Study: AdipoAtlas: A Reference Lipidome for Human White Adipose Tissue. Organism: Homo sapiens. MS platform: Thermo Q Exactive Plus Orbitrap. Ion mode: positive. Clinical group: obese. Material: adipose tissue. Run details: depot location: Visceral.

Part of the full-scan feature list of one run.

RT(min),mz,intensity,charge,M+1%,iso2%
19.22,788.577,7.3e5,-,-,-
19.23,548.504,3.4e6,1,39,9
19.23,754.574,1.4e6,-,-,-
19.23,788.655,7.2e5,1,23,-
19.23,107.050,5.4e5,-,-,-
19.24,784.582,2.1e6,-,-,-
19.24,809.116,5.8e5,2,113,-
19.26,688.587,6.9e5,1,53,-
19.27,787.659,3.4e6,1,18,-
19.27,214.095,1.6e6,-,-,-
19.28,149.023,2.2e6,-,-,-
19.28,214.084,1.8e6,-,-,-
19.29,102.092,3.2e6,-,-,-
19.30,361.273,1.0e6,-,-,-
19.30,768.551,8.8e5,1,54,-
19.31,918.694,9.2e5,1,62,20
19.31,667.527,7.1e5,-,-,-
19.31,875.621,5.3e5,-,-,-
19.33,146.980,2.9e6,-,-,-
19.33,645.564,6.4e5,-,-,-
19.34,159.011,2.1e6,-,-,-
19.34,214.084,1.6e6,-,-,-
19.34,620.552,4.9e5,-,-,-
19.38,618.545,4.1e6,1,42,-
19.38,623.501,3.5e6,1,41,9
19.38,878.585,2.5e6,1,53,-
19.38,184.073,1.7e6,-,-,-
19.38,644.561,1.4e6,-,-,-
19.38,601.518,8.1e5,1,55,-
19.38,240.268,7.4e5,1,20,-
19.38,639.475,7.2e5,1,46,-
19.38,798.637,7.0e5,1,64,-
19.38,650.520,5.6e5,1,24,-
19.38,1359.849,5.4e5,1,58,29
19.40,236.071,5.4e5,-,-,-
19.41,214.084,1.6e6,-,-,-
19.41,223.096,1.3e6,-,-,-
19.41,574.489,6.8e5,-,-,-
19.42,114.092,1.5e6,-,-,-
19.42,649.516,1.2e6,-,-,-
19.42,569.533,5.1e5,-,-,-
19.45,311.258,1.2e6,1,21,-
19.45,288.922,5.0e5,-,-,-
19.46,573.485,1.6e6,-,-,-
19.46,226.951,1.1e6,-,-,-
19.47,118.065,2.0e6,-,-,-
19.47,568.530,1.1e6,-,-,-
19.47,146.980,3.2e6,-,-,-
19.47,177.055,2.5e6,-,-,-
19.47,575.501,5.5e5,-,-,-
19.49,821.650,8.9e5,1,39,-
19.51,141.000,5.1e6,-,-,-
19.56,102.092,2.5e6,-,-,-
19.56,780.589,2.1e6,1,51,13
19.56,832.698,5.3e5,-,-,-
19.57,596.561,6.0e5,1,58,-
19.58,215.096,6.3e5,-,-,-
19.59,1238.050,2.4e6,1,76,36
19.59,118.065,1.9e6,-,-,-
19.59,1241.060,1.3e6,-,-,-
19.59,831.694,1.0e6,-,-,-
19.59,627.534,5.6e5,1,56,-
19.59,782.650,5.5e5,-,-,-
19.60,605.541,3.9e6,-,-,-
19.60,646.576,1.8e6,-,-,-
19.60,570.546,1.1e6,-,-,-
19.60,620.561,8.3e5,1,31,-
19.60,897.715,8.3e5,-,-,-
19.60,604.602,7.3e5,-,-,-
19.60,577.495,7.2e5,-,-,-
19.60,862.678,6.1e5,1,40,-
19.60,651.532,6.0e5,-,-,-
19.60,214.085,1.5e6,-,-,-
19.60,159.030,1.2e6,-,-,-
19.61,1213.037,2.6e6,1,46,23
19.61,1242.063,1.1e6,1,48,-
19.61,1267.074,6.1e5,-,-,-
19.62,141.000,4.9e6,-,-,-
19.62,621.545,3.9e6,1,40,16
19.62,624.555,2.1e6,1,36,14
19.62,986.720,1.7e6,-,-,-
19.62,343.303,1.4e6,-,-,-
19.62,896.712,1.4e6,-,-,-
19.62,662.511,1.3e6,-,-,-
19.62,552.571,1.1e6,-,-,-
19.62,1187.021,1.1e6,1,43,-
19.62,669.613,9.2e5,-,-,-
19.62,861.675,8.0e5,-,-,-
19.62,647.580,8.0e5,-,-,-
19.62,570.517,7.3e5,-,-,-
19.62,711.514,6.0e5,1,54,-
19.62,667.606,5.3e5,-,-,-
19.63,337.273,2.0e6,-,-,-
19.63,341.305,1.1e6,-,-,-
19.63,341.296,1.0e6,-,-,-
19.63,936.704,8.7e5,-,-,-
19.63,1135.790,5.0e5,-,-,-
19.65,1212.034,3.3e6,-,-,-
19.65,648.543,1.2e6,-,-,-
19.65,597.536,9.3e5,1,25,-
19.65,688.587,6.0e5,1,38,-
19.66,633.485,4.8e6,1,45,-
19.66,594.545,3.7e6,1,37,-
19.66,667.527,2.7e6,1,44,-
19.66,177.055,2.4e6,-,-,-
19.66,659.501,2.4e6,1,47,-
19.66,553.510,1.7e6,1,25,-
19.66,569.514,1.6e6,-,-,-
19.66,666.603,1.4e6,-,-,-
19.66,987.723,1.3e6,1,32,-
19.66,612.582,1.3e6,1,40,-
19.66,645.545,7.9e5,-,-,-
19.66,153.137,6.8e5,-,-,-
19.66,776.616,6.2e5,-,-,-
19.66,577.543,6.1e5,-,-,-
19.66,638.600,5.6e5,-,-,-
19.66,553.575,5.2e5,-,-,-
19.66,577.500,5.2e5,-,-,-
19.66,612.521,5.0e5,-,-,-
19.66,338.277,5.0e5,-,-,-
19.66,1186.018,1.2e6,-,-,-
19.66,685.498,1.2e6,-,-,-
19.66,599.501,7.0e5,1,41,-
19.66,508.509,5.5e5,-,-,-
19.66,1134.787,5.2e5,-,-,-
19.66,631.621,4.9e5,-,-,-
19.67,141.000,4.5e6,-,-,-
19.67,761.653,1.4e6,1,50,-
19.67,825.683,6.2e5,1,53,-
19.70,125.986,1.2e6,-,-,-
19.71,214.085,1.6e6,-,-,-
19.72,607.470,6.3e5,1,45,-
19.72,686.502,6.1e5,-,-,-
19.73,664.588,2.1e6,-,-,-
19.73,630.618,1.1e6,-,-,-
19.74,141.000,5.4e6,-,-,-
19.74,215.089,2.0e6,-,-,-
19.74,214.084,1.8e6,-,-,-
19.74,160.023,8.1e5,-,-,-
19.75,159.011,2.3e6,-,-,-
19.76,118.065,2.0e6,-,-,-
19.76,832.240,6.3e5,1,73,52
19.77,600.569,2.7e6,1,45,9
19.77,665.591,1.0e6,-,-,-
19.79,177.055,2.7e6,-,-,-
19.81,795.634,1.9e6,-,-,-
19.81,669.543,1.9e6,1,58,-
19.81,601.517,5.1e5,1,32,-
19.81,596.561,4.9e5,-,-,-
19.81,962.720,4.9e5,1,60,-
19.82,288.922,5.1e5,-,-,-
19.83,217.089,1.2e6,-,-,-
19.85,146.980,3.3e6,-,-,-
19.85,620.597,1.4e6,1,41,-
19.85,795.607,5.2e5,-,-,-
19.85,105.954,5.5e5,-,-,-
19.86,730.574,4.3e6,1,48,11
19.86,796.638,8.4e5,-,-,-
19.86,802.631,7.9e5,1,60,15
19.86,602.587,5.4e5,1,48,-
19.87,821.650,2.6e6,1,58,12
19.87,994.716,2.2e6,1,58,23
19.87,972.734,1.4e6,1,55,19
19.87,794.603,1.1e6,-,-,-
19.87,752.556,1.0e6,1,47,14
19.87,1130.753,7.8e5,1,77,-
19.87,1108.771,6.8e5,1,53,19
19.89,141.000,5.1e6,-,-,-
19.90,223.096,1.4e6,-,-,-
19.90,103.956,1.1e6,-,-,-
19.92,214.084,1.8e6,-,-,-
19.92,226.951,1.3e6,-,-,-
19.92,565.519,6.6e5,-,-,-
19.93,850.668,6.4e5,1,57,-
19.94,628.602,3.3e6,1,46,7
19.94,684.569,1.6e6,1,36,9
19.94,631.527,1.2e6,1,48,-
19.94,1314.202,9.5e5,1,95,41
19.94,605.511,9.2e5,-,-,-
19.94,600.556,7.7e5,1,39,-
19.94,591.534,5.8e5,1,42,-
19.94,747.609,5.7e5,-,-,-
19.96,146.980,3.3e6,-,-,-
19.96,177.055,2.8e6,-,-,-
19.97,626.572,1.1e6,-,-,-
19.98,166.011,5.4e5,-,-,-
20.00,616.564,1.1e6,1,49,11
20.01,746.605,1.2e6,-,-,-
20.04,146.980,3.3e6,-,-,-
20.05,141.000,4.9e6,-,-,-
20.05,214.084,1.8e6,-,-,-
20.07,824.652,6.8e5,-,-,-
20.07,654.566,5.2e5,1,44,-
20.08,159.030,1.2e6,-,-,-
20.08,968.700,6.3e5,1,62,-
20.09,774.637,4.2e6,1,48,12
20.09,184.073,2.8e6,-,-,-
20.09,903.653,2.7e6,1,60,16
20.09,594.582,2.0e6,1,44,-
20.09,851.640,1.4e6,1,58,-
20.09,576.571,8.3e5,1,45,-
20.10,748.621,3.1e6,1,46,13
20.10,836.167,1.3e6,-,-,-
20.10,946.718,7.8e5,1,51,-
20.11,826.669,5.4e5,-,-,-
20.12,426.319,9.0e5,-,-,-
20.16,642.579,2.7e6,-,-,-
20.16,920.710,7.1e5,1,51,-
20.16,771.609,5.6e5,-,-,-
20.17,620.597,4.4e6,1,50,9
20.17,602.587,1.6e6,1,44,9
20.17,810.681,5.6e5,1,53,-
20.18,146.980,3.0e6,-,-,-
20.18,214.084,1.7e6,-,-,-
20.19,970.725,1.3e6,1,75,-
20.19,643.583,1.1e6,-,-,-
20.20,102.092,3.7e6,-,-,-
20.20,184.073,2.6e6,-,-,-
20.20,832.663,9.5e5,1,49,-
20.20,631.527,6.7e5,-,-,-
20.20,792.671,5.7e5,1,53,-
20.21,223.096,1.5e6,-,-,-
20.26,766.655,8.0e5,-,-,-
20.26,680.582,6.1e5,1,49,-
20.27,177.055,2.8e6,-,-,-
20.27,800.652,5.2e5,1,62,-
20.28,219.174,8.3e5,1,22,-
20.29,184.073,3.3e6,-,-,-
20.29,592.603,8.0e5,1,33,-
20.29,839.699,7.2e5,1,53,18
20.30,146.980,3.2e6,-,-,-
20.30,822.657,1.0e6,2,99,-
20.31,214.084,1.8e6,-,-,-
20.33,214.095,1.7e6,-,-,-
20.37,184.073,3.1e6,-,-,-
20.37,877.637,2.4e6,-,-,-
20.37,825.624,1.3e6,1,45,-
20.37,828.703,1.2e6,1,24,-
20.37,810.152,9.8e5,1,21,-
20.37,104.107,7.1e5,-,-,-
20.37,946.725,6.8e5,1,52,-
20.37,508.545,6.1e5,-,-,-
20.37,816.647,1.9e6,1,56,14
20.40,827.699,2.0e6,-,-,-
20.40,784.666,6.9e5,1,55,12
20.40,634.613,5.2e5,-,-,-
20.41,146.980,3.1e6,-,-,-
20.41,159.030,1.0e6,-,-,-
20.42,878.641,1.1e6,1,39,-
20.43,806.647,1.0e6,1,51,18
20.45,184.073,2.4e6,-,-,-
20.47,141.000,5.4e6,-,-,-
20.47,214.084,1.6e6,-,-,-
20.49,790.632,9.3e5,1,51,14
20.49,646.577,7.1e5,1,45,-
20.49,240.268,6.3e5,-,-,-
20.49,339.289,1.7e6,-,-,-
20.49,651.532,6.0e5,1,50,-
20.49,849.681,4.9e5,-,-,-
20.52,617.490,5.1e5,1,40,-
20.53,118.065,1.9e6,-,-,-
20.55,597.565,7.6e5,-,-,-
20.56,601.516,2.5e6,1,37,7
20.56,223.096,1.5e6,-,-,-
20.56,313.274,9.0e5,-,-,-
20.57,596.561,1.6e6,-,-,-
20.60,575.501,8.0e5,1,43,-
20.61,654.616,4.6e6,-,-,-
20.61,815.699,2.0e6,1,64,-
20.61,672.560,1.1e6,-,-,-
20.61,630.579,7.5e5,1,42,-
20.61,608.597,7.5e5,1,56,-
20.61,631.566,6.2e5,-,-,-
20.61,670.589,5.7e5,-,-,-
20.61,656.622,5.5e5,-,-,-
20.61,838.686,5.3e5,-,-,-
20.61,581.550,5.3e5,1,42,-
20.61,687.532,5.0e5,-,-,-
20.62,141.000,5.3e6,-,-,-
20.62,146.980,3.3e6,-,-,-
20.62,103.956,1.2e6,-,-,-
20.62,121.966,6.9e5,-,-,-
20.64,671.558,2.8e6,-,-,-
20.64,666.603,2.4e6,1,46,7
20.66,634.613,3.1e6,1,44,11
20.66,655.619,2.0e6,-,-,-
20.66,603.532,1.8e6,1,46,7
20.66,616.602,1.1e6,1,40,-
20.66,598.577,1.0e6,-,-,-
20.67,656.595,3.9e6,1,43,10
20.68,177.055,3.0e6,-,-,-
20.71,577.517,1.1e6,1,43,-
20.71,572.561,5.6e5,-,-,-
20.72,605.550,4.3e6,1,42,9
20.72,661.516,2.2e6,1,41,6
20.72,579.534,2.1e6,1,40,-
20.72,620.530,1.3e6,-,-,-
20.72,341.305,9.2e5,1,26,-
20.72,635.501,5.8e5,-,-,-
20.73,146.980,3.3e6,-,-,-
20.75,214.085,1.7e6,-,-,-
20.79,619.527,3.7e6,-,-,-
20.79,614.572,2.3e6,1,39,9
20.79,164.013,1.1e6,-,-,-
20.79,580.603,5.5e5,-,-,-
20.79,1251.154,5.3e5,1,83,38
20.80,177.055,3.0e6,-,-,-
20.80,223.096,1.5e6,-,-,-
20.81,141.000,5.3e6,-,-,-
20.81,789.684,1.8e6,1,50,13
20.81,644.574,8.8e5,1,42,-
20.84,1276.222,5.5e5,-,-,-
20.85,214.095,1.5e6,-,-,-
20.87,214.084,1.7e6,-,-,-
20.87,223.096,1.5e6,-,-,-
20.87,1277.225,5.1e5,-,-,-
20.88,146.980,3.4e6,-,-,-
20.88,125.986,1.2e6,-,-,-
20.89,630.618,2.8e6,-,-,-
20.89,803.690,2.3e6,-,-,-
20.89,820.663,7.9e5,1,48,-
20.89,1319.236,7.8e5,-,-,-
20.89,1158.785,6.7e5,1,56,26
20.89,811.666,5.7e5,-,-,-
20.92,215.089,1.7e6,-,-,-
20.92,686.584,1.2e6,1,48,-
20.93,631.621,1.1e6,1,21,-
20.93,1318.233,7.8e5,-,-,-
20.94,214.085,1.8e6,-,-,-
20.95,223.096,1.4e6,-,-,-
20.96,177.055,2.9e6,-,-,-
20.97,823.666,4.3e6,1,50,-
20.98,891.653,9.3e5,-,-,-
20.99,911.731,5.5e5,-,-,-
21.00,141.000,5.6e6,-,-,-
21.00,125.986,1.3e6,-,-,-
21.01,540.293,6.5e5,1,34,-
21.01,825.672,6.1e5,-,-,-
21.01,878.699,5.7e5,1,70,21
21.02,996.731,7.3e5,1,69,-
21.06,214.095,1.4e6,1,11,-
21.06,708.613,5.2e5,1,47,-
21.07,146.980,3.2e6,-,-,-
21.07,974.750,5.0e5,1,55,28
21.08,160.023,7.4e5,-,-,-
21.09,660.569,7.2e5,1,54,13
21.09,687.553,5.2e5,1,60,-
21.10,214.084,1.9e6,-,-,-
21.12,146.980,3.1e6,-,-,-
21.12,604.603,1.8e6,1,37,8
21.13,644.595,5.7e6,1,48,9
21.13,622.613,4.8e6,1,44,10
21.13,223.096,1.6e6,-,-,-
21.13,682.598,1.3e6,1,38,-
21.13,1292.217,7.1e5,1,113,-
21.13,671.564,5.9e5,-,-,-
21.15,214.095,1.3e6,-,-,-
21.16,214.085,1.6e6,-,-,-
21.17,630.618,2.6e6,1,45,9
21.17,1318.233,6.5e5,1,109,54
21.17,893.720,4.9e5,-,-,-
21.18,686.584,1.3e6,-,-,-
21.19,146.980,3.2e6,-,-,-
21.19,214.084,2.1e6,-,-,-
21.20,687.588,6.4e5,1,14,-
21.22,199.189,1.8e6,1,7,-
21.23,102.092,3.7e6,-,-,-
21.23,177.055,3.1e6,-,-,-
21.24,141.000,5.4e6,-,-,-
21.24,214.095,1.3e6,-,-,-
21.24,103.956,1.1e6,-,-,-
21.26,841.715,8.8e5,1,59,-
21.29,620.634,3.8e6,1,48,10
21.29,642.616,1.9e6,1,42,11
21.33,177.055,3.0e6,-,-,-
21.37,834.679,1.3e6,1,60,20
21.37,184.073,7.7e5,-,-,-
21.38,141.000,5.2e6,-,-,-
21.38,214.085,2.0e6,-,-,-
21.39,214.096,1.4e6,-,-,-
21.39,214.079,5.1e5,-,-,-
21.40,160.023,7.8e5,-,-,-
21.41,838.183,6.8e5,1,24,-
21.42,177.055,2.9e6,-,-,-
21.42,905.669,2.4e6,1,47,-
21.42,184.073,9.2e5,-,-,-
21.42,853.655,8.4e5,1,45,12
21.49,141.000,5.4e6,-,-,-
21.49,214.084,2.0e6,-,-,-
21.52,214.095,1.5e6,-,-,-
21.52,125.986,1.2e6,-,-,-
21.52,118.065,1.9e6,-,-,-
21.52,869.720,1.1e6,-,-,-
21.55,659.614,1.2e6,-,-,-
21.55,186.044,1.1e6,-,-,-
21.55,870.723,6.2e5,1,35,-
21.56,843.704,7.9e5,1,51,-
21.58,103.956,1.1e6,-,-,-
21.58,658.610,2.9e6,-,-,-
21.58,636.629,1.8e6,1,47,10
